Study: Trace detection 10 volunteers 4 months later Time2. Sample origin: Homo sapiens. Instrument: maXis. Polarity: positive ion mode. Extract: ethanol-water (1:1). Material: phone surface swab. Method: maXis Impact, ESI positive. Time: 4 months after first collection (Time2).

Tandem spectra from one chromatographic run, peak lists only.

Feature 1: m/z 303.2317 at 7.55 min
107.0724   100%
109.1008   98%
181.1199   96%
216.9261   96%
281.1608   94%

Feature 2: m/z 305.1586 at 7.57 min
89.0589   16%
91.0532   9%
107.0670   8%
147.1183   10%
303.2218   7%
303.2461   10%
303.3362   7%
305.1570   100%

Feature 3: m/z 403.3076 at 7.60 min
90.9754   14%
95.0889   14%
97.0297   15%
171.1383   100%
172.1355   16%
194.2045   23%
201.1718   14%
283.2706   11%
291.3089   15%
293.2653   11%
353.4035   11%
358.3028   10%
360.3287   14%
363.0045   12%
363.1979   10%
363.2626   13%
383.4183   10%
385.2990   10%
401.2697   81%
401.4144   15%
401.7719   32%
403.3078   11%

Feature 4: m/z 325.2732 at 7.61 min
103.0102   1%
108.0868   13%
123.0822   12%
123.1131   9%
135.1111   14%
139.1100   8%
174.1444   13%
186.2258   7%
195.9502   14%
219.2128   9%
265.2641   13%
269.1419   12%
282.2768   7%
307.2938   6%
310.3155   8%
311.2944   12%
322.8324   3%
323.1699   9%
323.2545   9%
325.2700   100%

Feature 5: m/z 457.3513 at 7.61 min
81.0673   5%
85.0978   7%
188.0936   5%
193.1189   4%
217.0348   6%
230.1996   6%
291.9446   7%
318.1934   6%
374.3076   6%
380.6955   5%
387.2823   7%
416.1573   5%
423.2851   7%
431.1700   5%
439.3495   5%
440.4014   5%
441.3658   5%
454.4530   5%
454.9028   8%
455.2422   12%
455.3329   12%
457.3507   100%

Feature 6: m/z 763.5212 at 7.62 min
247.1099   5%
259.9107   5%
260.0070   5%
286.2563   5%
288.9192   4%
305.1763   5%
371.2336   5%
433.2802   6%
465.2331   6%
507.2791   7%
629.4026   4%
650.1923   6%
692.5165   7%
693.4768   5%
754.5812   7%
759.5171   4%
759.9045   6%
760.8539   4%
761.4407   6%
761.5085   10%
761.7050   5%
763.5189   100%

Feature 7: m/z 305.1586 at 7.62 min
111.0428   15%
140.1023   1%
151.0917   10%
200.9292   6%
212.2357   8%
289.1425   7%
303.0558   9%
303.0939   4%
303.1493   10%
303.2290   8%
303.2637   5%
305.1573   100%

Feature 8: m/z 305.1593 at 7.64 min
90.9736   5%
122.1016   5%
256.0365   6%
287.2404   6%
288.2498   7%
290.1722   10%
303.2253   11%
303.2602   7%
305.1565   100%

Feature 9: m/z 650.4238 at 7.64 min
99.0793   9%
226.9500   10%
249.1602   10%
303.9503   9%
325.2681   9%
336.1768   10%
461.2665   10%
463.2434   9%
495.3372   11%
504.2579   10%
579.4138   10%
597.7025   10%
606.3995   11%
607.3885   9%
612.9499   10%
613.2308   9%
621.1713   10%
630.1317   11%
646.9536   11%
647.4653   35%
648.4767   42%
650.4226   100%

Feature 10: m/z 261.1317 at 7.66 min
109.1093   8%
137.0940   9%
189.0419   6%
240.1240   9%
245.2239   5%
248.1371   7%
261.1328   100%

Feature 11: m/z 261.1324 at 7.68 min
188.8121   5%
203.1442   7%
209.0440   7%
222.1783   4%
227.8204   2%
236.9335   6%
261.1318   100%

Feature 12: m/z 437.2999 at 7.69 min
81.0673   5%
139.0748   5%
140.0741   5%
149.0997   4%
191.0750   5%
241.2293   6%
267.2711   5%
311.3015   4%
317.2818   5%
321.3288   5%
341.1321   4%
354.2348   6%
368.2869   6%
377.2963   6%
393.2663   5%
399.3081   4%
411.9255   6%
433.1436   5%
434.2814   4%
435.3524   5%
435.4288   4%
437.2982   100%

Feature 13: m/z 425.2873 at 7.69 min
82.0342   13%
117.0873   12%
185.1384   15%
197.1025   13%
215.1274   17%
219.1746   13%
231.2034   13%
232.1878   15%
239.2459   16%
239.2890   15%
309.1527   17%
313.2956   13%
359.3172   14%
379.2873   13%
423.1739   13%
423.2101   17%
423.2773   15%
423.2995   16%
423.3061   18%
423.3613   13%
423.7800   12%
425.2896   100%

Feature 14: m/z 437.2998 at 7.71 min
119.0856   6%
133.1014   6%
165.1707   7%
174.1601   9%
177.0030   8%
240.1579   5%
253.2260   6%
255.1393   6%
265.2609   6%
301.2085   6%
337.0934   7%
350.3313   8%
367.2793   6%
371.2145   7%
375.3749   8%
377.3036   7%
378.3731   7%
386.2765   6%
395.3965   8%
408.4148   6%
437.2961   100%

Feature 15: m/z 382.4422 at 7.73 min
95.0849   4%
109.1007   4%
123.1239   3%
125.1283   5%
141.0530   4%
171.1395   3%
189.1592   5%
194.1931   5%
212.2353   3%
214.2515   6%
226.2157   4%
239.2423   3%
268.2769   4%
291.2780   3%
314.2186   4%
314.8504   4%
320.3051   3%
331.0870   3%
338.3439   3%
366.4057   4%
380.4235   3%
382.4402   100%

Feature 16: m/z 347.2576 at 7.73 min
162.9450   14%
254.2495   19%
287.1960   11%
289.1623   14%
293.1593   12%
293.8514   5%
300.1623   15%
303.2215   9%
305.2627   12%
312.3833   10%
314.1692   13%
314.3421   14%
327.2775   18%
328.2864   16%
345.2459   11%
347.2538   100%

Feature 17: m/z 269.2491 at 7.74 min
85.1029   57%
98.1069   49%
101.0941   42%
107.0845   91%
125.0950   41%
142.1661   34%
149.1359   54%
168.1482   23%
185.1624   18%
196.0641   29%
229.9758   67%
233.2266   73%
234.2327   32%
251.2375   49%
252.2352   33%
252.8361   5%
269.2493   100%

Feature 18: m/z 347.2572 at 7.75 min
130.9698   3%
207.1029   8%
217.1194   9%
261.0569   10%
267.8923   18%
280.1436   18%
304.2238   13%
305.2556   10%
306.0942   8%
327.3026   7%
345.2236   12%
347.2554   100%

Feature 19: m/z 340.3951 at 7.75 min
86.1067   6%
93.0696   8%
95.0849   7%
119.0832   7%
121.1028   9%
173.1291   5%
175.1118   6%
177.1668   7%
205.1912   7%
221.2296   12%
229.9637   5%
251.2332   7%
269.2034   9%
281.2372   7%
283.1663   7%
284.0813   7%
301.0732   6%
301.1388   5%
301.2182   5%
303.2907   5%
308.1869   7%
340.3931   100%

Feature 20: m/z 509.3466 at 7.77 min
85.1052   11%
101.0962   10%
141.1597   10%
177.1142   10%
197.0756   9%
205.1945   11%
209.1619   13%
211.0919   10%
211.1324   12%
259.1380   10%
298.2178   11%
306.2794   10%
313.2674   19%
385.2718   10%
395.2184   11%
421.2354   11%
448.2714   10%
467.3233   14%
481.8236   11%
493.4101   10%
507.3422   10%
509.3428   100%

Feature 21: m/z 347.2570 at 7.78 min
83.0848   18%
97.1023   18%
133.0922   12%
153.1093   26%
251.2505   13%
301.1118   13%
303.2290   6%
304.3182   9%
308.2819   16%
328.9039   3%
345.7126   6%
347.2574   100%

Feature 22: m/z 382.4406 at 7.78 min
101.0622   13%
109.0968   9%
153.1290   7%
156.1707   9%
160.1175   9%
205.1974   8%
214.2517   8%
227.9606   7%
247.2382   8%
261.2600   7%
268.3002   9%
279.2754   11%
285.1194   7%
298.3416   7%
319.2878   9%
322.3356   8%
338.3366   20%
366.3035   7%
367.3822   7%
371.3352   7%
380.3499   9%
382.4403   100%

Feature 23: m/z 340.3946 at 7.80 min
99.1211   7%
109.1073   7%
123.1133   6%
125.0998   9%
127.1471   6%
140.1190   4%
149.1291   6%
153.1317   6%
175.1493   7%
177.1595   7%
185.1630   6%
227.1243   5%
235.0505   4%
251.2351   8%
257.1878   6%
307.8702   7%
319.1816   7%
322.3217   11%
338.1067   6%
338.2092   5%
338.2678   7%
340.3949   100%

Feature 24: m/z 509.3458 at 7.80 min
123.0846   7%
150.1272   8%
157.0900   7%
177.1091   8%
197.0791   14%
254.0948   7%
259.8918   7%
265.1705   7%
275.1009   6%
289.1633   8%
313.2720   8%
335.2693   6%
337.2765   7%
353.2471   6%
401.2916   6%
439.2334   6%
455.3026   6%
474.3249   7%
493.4131   8%
494.4259   7%
507.3655   17%
509.3473   100%

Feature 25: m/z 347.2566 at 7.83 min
149.0926   65%
163.1539   22%
172.1073   100%
179.0984   49%
182.1933   82%
251.1625   69%
253.8189   8%
278.9001   46%
289.1530   44%
301.2078   64%
305.1419   85%
305.2462   67%
306.2833   51%
307.1547   62%
308.2753   22%
309.2755   54%
310.2072   22%
311.3053   56%
335.0579   21%
345.1545   47%

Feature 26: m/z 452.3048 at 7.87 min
81.0279   6%
89.0584   6%
115.1106   7%
133.1060   6%
175.1412   7%
185.1329   8%
227.1180   7%
231.1972   7%
239.1505   5%
239.2366   9%
257.1396   6%
307.1264   5%
313.7432   6%
318.1864   8%
383.3095   6%
395.3688   12%
411.2957   5%
413.2515   5%
425.2398   7%
446.0284   6%
449.3889   6%
452.3056   100%

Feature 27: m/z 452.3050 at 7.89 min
81.0297   15%
86.0073   7%
115.1177   8%
119.0857   8%
173.1609   10%
175.1333   8%
214.1598   7%
243.1737   9%
249.2075   9%
254.1422   9%
269.2041   9%
271.2226   9%
304.2941   6%
313.0915   7%
325.1647   7%
352.8342   9%
369.1928   7%
383.3149   10%
384.3172   16%
395.2621   7%
413.2233   8%
452.3029   100%

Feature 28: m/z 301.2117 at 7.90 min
154.0911   15%
205.8851   12%
223.1733   26%
257.1078   18%
257.2386   8%
258.2643   23%
259.2551   21%
299.1536   26%
301.2093   100%

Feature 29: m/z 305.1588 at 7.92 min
269.2400   10%
282.1866   14%
288.2364   8%
303.2257   11%
305.1578   100%

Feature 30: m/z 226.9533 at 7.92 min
90.9771   100%
93.0679   13%
95.0948   25%
97.1004   36%
111.1194   36%
127.9742   23%
133.9777   39%
135.9476   29%
137.1010   29%
142.0004   17%
143.9613   29%
145.9488   26%
158.9625   59%
163.9377   22%
173.1374   26%
186.0928   27%
193.1632   67%
209.1558   36%
209.1915   34%
210.1505   25%

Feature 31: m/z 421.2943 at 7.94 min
76.0772   6%
85.1034   8%
140.9659   5%
240.2629   5%
260.1868   6%
271.2455   7%
289.2307   7%
312.3700   9%
317.2429   6%
321.2040   7%
324.2860   5%
352.8840   7%
364.2155   8%
367.3290   6%
382.1960   5%
382.2972   6%
384.3272   6%
401.2991   5%
419.2651   5%
419.3221   5%
419.3605   9%
421.2944   100%

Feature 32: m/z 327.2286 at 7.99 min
85.1107   12%
111.1141   10%
117.0249   9%
122.1148   8%
123.0822   10%
126.0967   11%
163.1436   10%
246.1130   6%
249.2513   4%
250.2547   8%
263.8981   5%
265.2674   5%
266.2515   9%
267.2581   4%
268.2579   6%
270.1191   8%
284.2967   18%
285.2807   5%
291.1868   7%
303.2741   5%
309.3067   8%
327.2273   100%

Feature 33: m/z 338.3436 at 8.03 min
83.0831   17%
90.9755   18%
92.0970   19%
93.0689   19%
101.0923   22%
125.1296   29%
140.1165   19%
153.1635   19%
156.1359   19%
172.1750   15%
177.1619   19%
182.1555   15%
193.1550   16%
233.2261   19%
240.2413   17%
247.2666   18%
254.2310   15%
319.2061   15%
321.2968   17%
321.3217   31%
322.2428   21%
338.3424   100%

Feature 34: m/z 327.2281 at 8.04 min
85.0612   20%
95.0844   33%
136.1170   24%
164.1518   24%
176.8098   3%
217.0408   24%
233.0863   5%
248.2375   21%
255.2475   10%
261.1186   28%
265.2448   22%
284.2912   28%
285.2855   53%
286.2868   15%
289.1598   21%
299.2775   28%
309.1003   19%
311.2875   22%
311.9409   6%
325.3262   19%
327.2250   100%

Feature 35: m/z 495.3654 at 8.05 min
123.0779   5%
153.0503   4%
183.1050   4%
195.1294   4%
208.1416   4%
211.0921   5%
239.1218   5%
263.7819   4%
283.2609   4%
285.8291   4%
288.1521   4%
313.2748   4%
378.1488   4%
381.2752   6%
395.2859   4%
421.2317   4%
439.3091   6%
447.3074   5%
493.3520   14%
493.4658   4%
493.5061   4%
495.3635   100%

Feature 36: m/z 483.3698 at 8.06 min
97.1004   16%
125.0924   22%
171.0983   18%
173.1034   20%
207.1092   17%
227.1301   16%
231.1973   20%
257.2429   21%
261.7076   20%
271.1703   24%
271.2194   19%
416.2997   17%
445.3590   19%
451.0403   18%
480.3304   17%
480.5405   19%
481.2379   20%
481.3084   17%
481.3590   67%
481.5096   21%
481.5396   21%
483.3642   100%

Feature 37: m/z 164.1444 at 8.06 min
109.8736   13%
129.9768   16%
135.1066   12%
149.1192   13%
164.1431   100%

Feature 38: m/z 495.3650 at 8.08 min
111.0472   5%
158.9628   4%
175.1204   7%
191.1028   4%
257.2422   4%
258.2550   4%
285.1736   4%
308.8139   4%
313.2750   4%
315.2295   4%
335.2548   4%
376.3286   6%
381.2752   7%
382.2773   4%
423.2866   4%
455.2881   4%
457.3499   5%
466.3120   5%
477.3615   4%
493.3526   16%
493.8079   5%
495.3611   100%

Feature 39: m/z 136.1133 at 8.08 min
83.9270   2%
121.0885   2%
122.0886   3%
133.0007   2%
134.1000   3%
136.1126   100%

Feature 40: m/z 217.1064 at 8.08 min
82.9472   14%
217.1055   100%

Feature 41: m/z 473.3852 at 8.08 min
83.0886   26%
95.0872   20%
131.0865   19%
161.0938   19%
175.1389   26%
203.1304   19%
217.1422   72%
218.1420   21%
239.2437   22%
313.2763   74%
314.2790   20%
326.7461   21%
335.8965   21%
406.3281   24%
438.7707   20%
439.3378   19%
455.3735   100%
456.3743   44%
457.3349   21%
471.3220   33%
471.3643   72%
473.3825   19%

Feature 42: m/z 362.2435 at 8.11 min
90.9758   10%
99.1151   12%
107.0796   7%
149.0253   11%
158.9656   16%
158.9915   9%
167.0434   9%
181.1579   11%
226.9475   11%
227.9589   9%
247.1291   3%
265.1479   9%
269.1032   8%
294.9178   7%
316.1701   9%
340.2142   8%
342.3135   16%
343.3158   6%
344.2863   9%
357.3511   6%
359.2121   4%
362.2454   100%

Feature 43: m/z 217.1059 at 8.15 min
80.9491   12%
217.1053   100%

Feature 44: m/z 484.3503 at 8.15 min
95.0832   20%
101.0963   26%
115.1137   65%
116.0517   23%
171.1373   21%
172.1124   21%
173.1558   100%
176.1647   22%
177.1169   25%
185.1324   58%
186.1390   21%
214.1537   21%
231.1991   30%
242.9108   23%
243.1763   22%
270.3188   20%
281.2914   24%
312.2328   23%
314.2123   22%
481.3693   37%
482.3602   27%
482.8335   22%

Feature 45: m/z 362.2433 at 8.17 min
99.1210   7%
149.0220   8%
149.0439   9%
158.9651   16%
226.9501   22%
268.2678   7%
277.1610   6%
303.1772   6%
320.2346   7%
336.8889   6%
360.3151   9%
362.2424   100%

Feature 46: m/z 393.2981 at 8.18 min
97.0965   14%
123.9449   24%
133.1015   15%
135.1158   18%
145.1146   15%
149.0269   22%
152.1456   19%
227.1841   15%
252.1948   24%
257.1525   27%
308.2926   18%
327.2372   19%
327.2783   18%
333.1006   21%
353.2429   18%
365.2418   19%
375.3019   16%
390.3356   15%
391.2169   24%
391.3027   20%
391.3941   19%
393.2974   100%

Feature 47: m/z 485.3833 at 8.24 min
173.1481   2%
181.1124   2%
185.0168   3%
215.1541   3%
226.9539   3%
226.9984   2%
242.1951   2%
249.1669   2%
256.1612   2%
323.2444   2%
345.1695   2%
353.2397   2%
364.2844   2%
427.2991   2%
453.3853   2%
465.3026   3%
465.9124   4%
465.9620   3%
482.8298   2%
483.3369   3%
483.3746   4%
485.3822   100%

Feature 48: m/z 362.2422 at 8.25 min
90.9775   20%
149.0271   9%
158.9622   31%
175.0045   8%
201.1412   6%
203.0737   13%
216.9268   11%
218.9128   6%
226.9511   18%
227.0314   4%
227.9529   7%
269.2861   7%
301.2816   5%
316.3046   11%
320.2956   3%
321.1866   11%
325.7396   6%
331.0628   8%
334.9306   5%
343.3011   9%
360.3290   13%
362.2402   100%

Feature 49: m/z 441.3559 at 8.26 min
93.0662   3%
109.1033   2%
123.1178   2%
150.1355   4%
163.1033   2%
191.1800   6%
199.1030   2%
226.9595   3%
243.7712   2%
267.0538   2%
342.7189   2%
357.1595   3%
375.2408   3%
385.2454   2%
387.1305   2%
390.1555   2%
393.3343   2%
398.2717   2%
422.3359   3%
427.1595   2%
439.3300   4%
441.3564   100%

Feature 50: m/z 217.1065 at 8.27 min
114.0942   10%
148.9348   3%
157.0303   12%
158.9640   24%
217.1043   100%

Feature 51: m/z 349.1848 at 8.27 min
115.0742   12%
176.2126   7%
195.1742   9%
233.9049   8%
265.9621   5%
304.3154   14%
305.2779   8%
306.2662   8%
308.2722   7%
309.2094   9%
320.2886   9%
327.1781   8%
327.6931   14%
333.1448   8%
346.8912   6%
347.2175   10%
349.1862   100%

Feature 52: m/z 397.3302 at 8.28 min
104.8546   4%
147.0775   2%
149.1459   2%
150.1441   4%
155.0709   3%
159.1193   3%
174.0105   4%
186.1336   2%
214.2410   2%
219.1717   3%
265.2156   3%
320.3023   2%
328.2223   2%
333.3258   2%
350.3426   2%
357.1476   3%
391.1932   4%
393.3217   1%
395.1730   3%
395.2266   2%
395.2739   3%
397.3300   100%

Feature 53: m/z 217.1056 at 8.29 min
80.8972   9%
116.1503   10%
151.9664   1%
158.9612   5%
217.1046   100%

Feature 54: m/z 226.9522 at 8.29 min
86.1069   10%
90.9759   91%
97.1024   14%
123.1154   25%
128.1431   27%
133.0946   9%
143.9541   29%
158.9605   100%
158.9838   32%
159.9640   30%
181.1550   37%
184.9895   29%
226.9501   25%

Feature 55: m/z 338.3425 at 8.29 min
93.0718   30%
97.1004   26%
109.0989   21%
111.0827   24%
123.1150   27%
142.1261   30%
150.1344   26%
152.1406   21%
177.1672   19%
191.1768   23%
198.1882   23%
219.2071   21%
241.2356   19%
255.9411   30%
259.1734   21%
280.2576   18%
319.3024   22%
320.2992   43%
321.3066   49%
322.3143   21%
324.7915   22%
338.3435   100%

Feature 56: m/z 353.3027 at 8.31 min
99.0645   14%
113.0823   6%
117.0702   10%
141.1220   12%
146.9738   9%
155.1157   8%
158.9664   13%
175.1177   12%
216.9091   12%
216.9296   15%
246.1476   14%
303.7079   4%
313.2960   9%
318.2542   10%
324.8062   14%
331.3045   16%
332.3200   11%
351.2516   13%
351.2935   19%
351.3271   11%
351.3605   10%
353.3039   100%

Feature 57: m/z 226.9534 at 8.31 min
90.9773   100%
100.9344   8%
109.0990   16%
119.0814   11%
127.9721   14%
139.9918   11%
158.9615   49%
161.9669   11%
162.9761   13%
185.0573   12%
185.1088   16%
197.1056   11%
213.1561   10%
226.9533   15%

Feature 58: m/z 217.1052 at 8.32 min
80.9473   13%
90.9813   15%
105.0015   7%
120.9718   10%
148.9906   16%
157.0825   16%
175.1072   14%
199.0691   11%
200.9295   13%
217.1056   100%

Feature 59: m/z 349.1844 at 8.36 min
109.1010   10%
210.1821   13%
283.2607   7%
307.2520   9%
309.7443   4%
310.2068   6%
321.3086   17%
346.7718   3%
347.2241   5%
347.2612   10%
349.1840   100%

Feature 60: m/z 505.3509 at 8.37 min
139.1429   6%
157.1297   6%
175.1359   8%
185.8892   8%
205.1176   7%
232.8979   10%
233.1805   10%
249.1141   7%
289.1460   7%
371.1685   8%
457.3044   8%
460.4250   8%
463.3480   15%
464.3493   6%
481.3578   6%
482.3640   7%
488.4428   7%
489.3185   6%
502.3293   6%
503.3226   7%
503.3567   17%
505.3492   100%
